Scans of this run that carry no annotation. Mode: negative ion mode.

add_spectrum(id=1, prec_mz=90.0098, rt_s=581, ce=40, peaks={
    73.011: 218,
    81.782: 198,
    82.464: 213,
    90.010: 10000
})

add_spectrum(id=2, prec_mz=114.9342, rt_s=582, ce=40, peaks={
    74.084: 133,
    97.931: 3123,
    114.934: 10000
})

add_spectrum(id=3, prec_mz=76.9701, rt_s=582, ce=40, peaks={
    59.967: 225,
    59.985: 118,
    76.970: 10000
})

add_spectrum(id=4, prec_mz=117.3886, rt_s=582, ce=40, peaks={
    73.029: 10000,
    80.020: 1478,
    80.107: 1484,
    99.926: 3265
})

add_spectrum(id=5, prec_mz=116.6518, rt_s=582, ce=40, peaks={
    58.993: 409,
    73.030: 10000,
    99.009: 795,
    99.926: 4533
})

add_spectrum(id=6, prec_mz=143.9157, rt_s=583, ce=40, peaks={
    61.668: 1620,
    79.127: 1641,
    95.306: 1774,
    99.926: 10000
})

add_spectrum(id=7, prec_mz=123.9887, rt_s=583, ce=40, peaks={
    79.957: 10000,
    94.030: 4665,
    96.045: 4070
})

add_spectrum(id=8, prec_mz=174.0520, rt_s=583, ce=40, peaks={
    88.040: 417,
    131.083: 10000,
    132.030: 259
})

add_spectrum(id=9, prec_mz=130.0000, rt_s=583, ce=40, peaks={
    57.426: 4727,
    79.957: 10000,
    82.404: 5273,
    107.662: 5791
})

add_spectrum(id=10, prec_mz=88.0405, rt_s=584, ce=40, peaks={
    88.040: 10000
})

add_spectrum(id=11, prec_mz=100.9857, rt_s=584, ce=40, peaks={
    61.924: 4675,
    64.971: 3883,
    73.030: 10000
})

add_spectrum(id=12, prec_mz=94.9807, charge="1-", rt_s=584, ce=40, peaks={
    77.970: 10000
})

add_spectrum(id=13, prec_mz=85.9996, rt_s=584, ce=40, peaks={
    50.806: 393,
    52.076: 323,
    52.962: 369,
    86.000: 10000
})

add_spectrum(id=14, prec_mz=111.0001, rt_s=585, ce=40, peaks={
    65.998: 4355,
    79.665: 1050,
    111.000: 10000
})

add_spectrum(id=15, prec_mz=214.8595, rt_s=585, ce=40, peaks={
    78.959: 613,
    90.924: 429,
    97.931: 592,
    99.926: 383,
    111.003: 309,
    113.926: 368,
    114.934: 4985,
    116.929: 2659,
    135.045: 2332,
    196.926: 1250,
    197.857: 10000,
    214.860: 6025
})

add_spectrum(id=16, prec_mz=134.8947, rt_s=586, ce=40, peaks={
    75.009: 263,
    90.923: 244,
    99.926: 455,
    134.895: 10000
})

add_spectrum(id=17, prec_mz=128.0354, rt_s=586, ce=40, peaks={
    96.839: 2430,
    128.035: 10000
})

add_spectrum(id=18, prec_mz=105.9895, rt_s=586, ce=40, peaks={
    59.996: 10000,
    60.821: 383,
    78.959: 724,
    105.989: 1204
})

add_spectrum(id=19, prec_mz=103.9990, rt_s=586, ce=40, peaks={
    60.009: 10000,
    79.590: 4929,
    89.297: 5210
})

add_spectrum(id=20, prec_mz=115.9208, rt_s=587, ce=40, peaks={
    60.087: 417,
    99.926: 4661,
    100.996: 586,
    115.921: 10000
})

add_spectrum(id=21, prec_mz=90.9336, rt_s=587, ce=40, peaks={
    59.967: 677,
    74.991: 10000,
    75.962: 282,
    90.934: 2783
})

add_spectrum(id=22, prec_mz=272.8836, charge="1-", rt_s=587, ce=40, peaks={
    99.926: 240,
    116.929: 10000,
    236.862: 326,
    254.873: 310,
    272.884: 2996
})

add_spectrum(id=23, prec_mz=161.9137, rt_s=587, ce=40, peaks={
    115.921: 10000,
    161.914: 1807
})

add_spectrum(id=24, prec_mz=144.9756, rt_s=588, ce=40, peaks={
    53.644: 9438,
    63.766: 9434,
    72.126: 10000,
    75.533: 7881
})

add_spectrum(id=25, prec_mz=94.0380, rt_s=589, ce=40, peaks={
    66.035: 394,
    66.043: 360,
    76.970: 3010,
    94.038: 10000
})

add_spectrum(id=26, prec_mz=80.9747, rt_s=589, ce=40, peaks={
    62.964: 743,
    78.959: 10000,
    80.975: 8071
})

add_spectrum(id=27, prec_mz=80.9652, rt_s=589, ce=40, peaks={
    62.964: 681,
    78.959: 10000,
    80.965: 4343
})

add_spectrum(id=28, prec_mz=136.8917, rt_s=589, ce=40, peaks={
    54.688: 614,
    57.143: 606,
    67.756: 517,
    99.925: 671,
    136.892: 10000
})

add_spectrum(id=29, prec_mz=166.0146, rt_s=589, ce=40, peaks={
    79.957: 10000,
    80.965: 654,
    122.025: 579,
    136.053: 215
})

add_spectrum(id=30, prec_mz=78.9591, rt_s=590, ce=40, peaks={
    78.919: 576,
    78.959: 10000
})

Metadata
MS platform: Thermo Q Exactive HF-X Orbitrap
Preparation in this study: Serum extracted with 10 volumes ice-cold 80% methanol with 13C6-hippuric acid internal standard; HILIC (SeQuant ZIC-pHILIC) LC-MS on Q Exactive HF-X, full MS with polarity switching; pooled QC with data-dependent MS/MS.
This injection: method: negative ion data-dependent MS/MS; run type: pooled QC; chromatography: HILIC; SeQuant ZIC- pHILIC (150 x 2.1mm,5um); material: Blood (serum)
Title: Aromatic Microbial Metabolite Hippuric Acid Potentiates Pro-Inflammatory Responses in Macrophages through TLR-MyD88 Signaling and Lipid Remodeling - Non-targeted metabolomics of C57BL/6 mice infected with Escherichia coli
